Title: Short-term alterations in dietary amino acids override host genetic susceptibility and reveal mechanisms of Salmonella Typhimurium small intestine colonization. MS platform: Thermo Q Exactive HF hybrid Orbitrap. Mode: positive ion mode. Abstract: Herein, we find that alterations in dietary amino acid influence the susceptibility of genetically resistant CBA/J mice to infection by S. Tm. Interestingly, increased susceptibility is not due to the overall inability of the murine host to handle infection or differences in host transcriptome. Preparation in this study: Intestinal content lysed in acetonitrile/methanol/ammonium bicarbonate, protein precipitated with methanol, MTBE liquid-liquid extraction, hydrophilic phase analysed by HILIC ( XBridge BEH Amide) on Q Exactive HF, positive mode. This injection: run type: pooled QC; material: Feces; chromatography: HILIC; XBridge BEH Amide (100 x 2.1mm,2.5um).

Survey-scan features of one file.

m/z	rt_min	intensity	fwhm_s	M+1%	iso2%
171.1169	3.73	7.0e5	20	-	-
129.0720	3.73	6.9e5	34	-	-
537.4672	3.73	5.2e5	20	-	-
118.0649	3.73	4.7e5	17	-	-
133.1012	3.73	4.3e5	21	-	-
124.5696	3.73	3.8e5	21	-	-
114.8418	3.73	2.9e5	19	-	-
530.2247	3.75	1.7e6	20	-	-
536.4550	3.75	1.6e6	24	-	-
126.0220	3.75	1.4e6	22	-	-
199.1482	3.75	8.0e5	21	-	-
119.0855	3.75	7.2e5	21	-	-
531.2168	3.75	5.9e5	21	-	-
539.2854	3.75	5.0e5	57	-	-
257.9003	3.75	3.2e5	15	-	-
169.1012	3.77	7.5e5	21	-	-
533.5516	3.77	5.3e5	6	-	-
825.5080	3.77	3.3e5	11	-	-
104.1136	3.81	1.1e6	12	-	-
104.1261	3.81	8.8e5	5	-	-
316.2232	3.83	1.5e6	11	-	-
104.1000	3.83	1.4e6	9	-	-
427.2916	3.83	7.3e5	11	-	-
334.1523	3.83	3.1e5	8	-	-
104.3782	3.85	4.8e5	11	-	-
304.1659	3.85	2.9e5	7	-	-
103.8374	3.87	1.1e6	6	-	-
265.1548	3.87	1.1e6	7	-	-
336.1378	3.87	1.0e6	7	-	-
298.1147	3.87	1.0e6	7	-	-
102.1279	3.87	5.7e5	15	-	-
207.2069	3.87	5.2e5	5	-	-
364.2231	3.87	5.2e5	6	-	-
218.1389	3.87	4.7e5	5	-	-
513.3451	3.87	4.2e5	14	-	-
74.0964	3.89	1.7e6	12	-	-
538.2808	3.89	1.3e6	78	-	-
104.3764	3.89	1.2e6	10	-	-
126.0662	3.89	6.9e5	6	-	-
512.3446	3.89	6.2e5	8	-	-
166.0726	3.89	3.7e5	6	-	-
480.2613	3.89	3.3e5	7	-	-
401.2762	3.89	2.9e5	7	-	-
556.2979	3.91	2.5e6	7	25	-
502.3238	3.91	7.3e5	7	-	-
497.3053	3.91	3.9e5	13	-	-
746.4625	3.94	5.3e5	7	-	-
782.4575	3.94	4.1e5	11	87	-
160.1333	3.95	2.2e6	7	-	-
561.3572	3.95	1.2e6	11	35	-
619.4103	3.95	4.2e5	5	-	-
614.3511	3.97	1.7e6	12	32	7
546.3097	3.97	3.2e5	11	-	-
533.3869	3.97	2.9e5	5	-	-
289.2235	3.99	4.7e5	13	-	-
374.2763	3.99	3.8e5	13	-	-
450.1395	3.99	3.5e5	10	-	-
92.0373	4.02	8.2e5	36	-	-
134.1288	4.02	5.9e5	7	-	-
293.1132	4.02	5.4e5	8	15	-
118.0861	4.02	3.9e5	8	-	-
213.1017	4.02	3.8e5	8	-	-
307.1223	4.02	3.4e5	9	-	-
179.0354	4.02	3.1e5	7	-	-
519.3110	4.04	1.8e6	16	28	-
797.4684	4.04	9.1e5	12	55	-
513.2997	4.06	7.0e5	15	27	-
721.5066	4.06	3.5e5	15	54	15
502.2833	4.06	3.4e5	13	25	-
386.2763	4.06	3.2e5	14	23	-
196.0970	4.06	2.9e5	10	-	-
360.2605	4.09	9.1e5	9	15	-
496.2730	4.09	8.6e5	15	32	-
459.3290	4.09	3.5e5	11	22	-
297.1269	4.09	3.4e5	10	14	-
302.2075	4.11	1.1e6	13	17	-
565.1554	4.11	8.3e5	11	27	6
478.2622	4.11	5.5e5	19	27	-
286.1399	4.11	5.0e5	14	-	-
471.3291	4.14	2.9e5	9	25	-
304.1755	4.16	2.3e6	8	16	-
286.1511	4.16	8.4e5	7	11	-
509.2895	4.16	3.4e5	8	-	-
434.3266	4.18	2.3e6	13	28	5
263.1425	4.18	9.2e5	14	13	-
514.2836	4.18	6.5e5	13	34	-
467.2501	4.18	5.9e5	8	23	-
416.3160	4.18	4.1e5	13	25	-
578.2798	4.18	4.0e5	11	25	-
549.3205	4.21	1.3e6	15	33	6
413.2761	4.21	9.7e5	10	19	-
270.1925	4.21	9.4e5	10	11	-
114.0662	4.21	6.7e5	15	-	-
339.1412	4.21	5.4e5	9	-	-
250.0799	4.23	1.1e6	10	10	-
316.2231	4.23	9.9e5	10	14	-
359.1349	4.23	4.2e5	8	20	-
507.2737	4.23	4.0e5	8	27	-
668.4010	4.23	3.0e5	9	42	-
265.1547	4.25	2.5e6	8	16	-
295.1654	4.25	2.1e6	8	17	-
328.2230	4.25	1.9e6	14	18	2
533.2737	4.25	1.1e6	10	30	5
155.1292	4.25	3.2e5	8	-	-
90.0917	4.28	1.2e6	8	6	-
630.3822	4.28	4.1e5	12	27	-
148.0428	4.30	1.9e6	14	8	5
500.1668	4.30	1.9e6	7	24	-
548.2952	4.30	5.7e5	10	29	-
447.0921	4.30	5.5e5	10	24	-
431.2864	4.30	5.3e5	7	21	-
254.1388	4.30	3.7e5	10	16	-
314.2073	4.30	3.5e5	7	-	-
573.3609	4.30	3.3e5	8	25	-
273.0761	4.32	1.8e6	10	12	-
541.1571	4.32	1.2e6	7	22	-
313.1254	4.32	5.0e5	8	10	-
401.2760	4.32	3.1e5	21	18	-
287.1462	4.34	2.2e6	5	10	-
291.0700	4.34	1.7e6	10	12	-
537.1689	4.34	1.6e6	7	21	6
84.0813	4.34	9.6e5	10	6	-
295.0582	4.34	6.0e5	10	14	-
559.1508	4.34	4.9e5	8	25	-
563.1393	4.34	4.1e5	7	21	-
332.1244	4.37	1.8e6	6	12	-
127.1230	4.37	1.8e6	10	8	-
219.1817	4.37	4.0e5	7	-	-
512.2979	4.37	2.9e5	13	-	-
336.1917	4.39	5.6e5	12	23	-
134.1176	4.39	4.7e5	9	-	-
445.3748	4.39	3.2e5	9	27	-
497.2356	4.39	2.9e5	7	-	-
152.0563	4.41	1.3e6	7	-	-
361.2556	4.41	7.0e5	9	15	-
120.1019	4.44	2.3e6	7	-	-
173.1399	4.44	6.4e5	8	-	-
329.1496	4.44	5.3e5	7	18	-
148.0428	4.46	1.9e6	20	-	-
327.1525	4.46	6.0e5	7	-	-
290.0861	4.46	3.6e5	7	-	-
362.2173	4.48	1.8e6	7	19	-
192.0881	4.48	1.1e6	10	7	-
302.1501	4.48	9.4e5	6	22	-
568.2916	4.48	9.2e5	10	30	5
528.2988	4.48	9.1e5	10	32	-
314.0916	4.48	6.8e5	7	14	-
385.1605	4.48	6.2e5	7	18	-
285.0755	4.48	5.9e5	8	16	-
150.0776	4.48	4.9e5	8	-	-
510.2889	4.48	4.1e5	10	-	-
332.1816	4.48	3.7e5	16	13	-
698.1940	4.48	3.7e5	4	-	-
712.4239	4.48	3.5e5	7	38	-
255.0649	4.51	1.9e6	8	16	-
153.0540	4.51	6.5e5	8	-	-
475.1349	4.51	6.0e5	6	-	-
135.0302	4.51	5.8e5	8	-	-
312.1415	4.51	4.0e5	6	-	-
102.0915	4.51	3.5e5	13	-	-
188.0919	4.51	3.3e5	11	-	-
375.1875	4.53	1.6e6	8	17	-
190.0711	4.53	1.0e6	7	8	-
130.0500	4.53	8.4e5	7	-	-
700.3860	4.53	7.1e5	10	73	-
242.1137	4.53	3.2e5	21	-	-
306.1117	4.53	2.9e5	7	-	-
532.2940	4.55	1.4e6	10	26	6
713.0668	4.55	1.1e6	8	11	73
711.0697	4.55	9.0e5	10	12	-
249.1268	4.55	6.4e5	8	11	-
717.0610	4.55	5.0e5	10	-	-
709.0726	4.55	4.6e5	10	-	-
168.0327	4.55	3.1e5	7	-	-
549.3208	4.58	1.7e6	10	-	-
597.2874	4.58	1.2e6	11	32	9
217.0973	4.58	4.6e5	8	16	-
126.0220	4.58	4.3e5	7	-	-
177.0548	4.58	3.8e5	10	-	-
473.2974	4.58	3.3e5	8	25	-
514.2839	4.58	3.2e5	10	32	-
172.0969	4.58	3.2e5	11	-	-
346.1609	4.60	1.1e6	6	12	-
349.1507	4.60	5.9e5	7	-	-
348.1766	4.60	3.6e5	6	-	-
205.0821	4.60	3.5e5	6	-	-
206.0926	4.60	3.4e5	7	-	-
246.1337	4.60	3.2e5	16	-	-
360.2023	4.60	3.0e5	9	-	-
391.2074	4.60	3.0e5	13	-	-
176.0556	4.63	8.7e5	6	-	-
407.2398	4.63	6.2e5	17	18	-
158.0450	4.63	5.5e5	6	-	-
303.0646	4.63	5.0e5	6	-	-
670.3800	4.63	4.4e5	9	36	-
111.0553	4.63	4.1e5	33	-	-
485.1192	4.63	3.5e5	7	-	-
448.1239	4.63	3.5e5	7	-	-
476.1555	4.63	3.2e5	6	-	-
263.1392	4.65	2.1e6	7	13	-
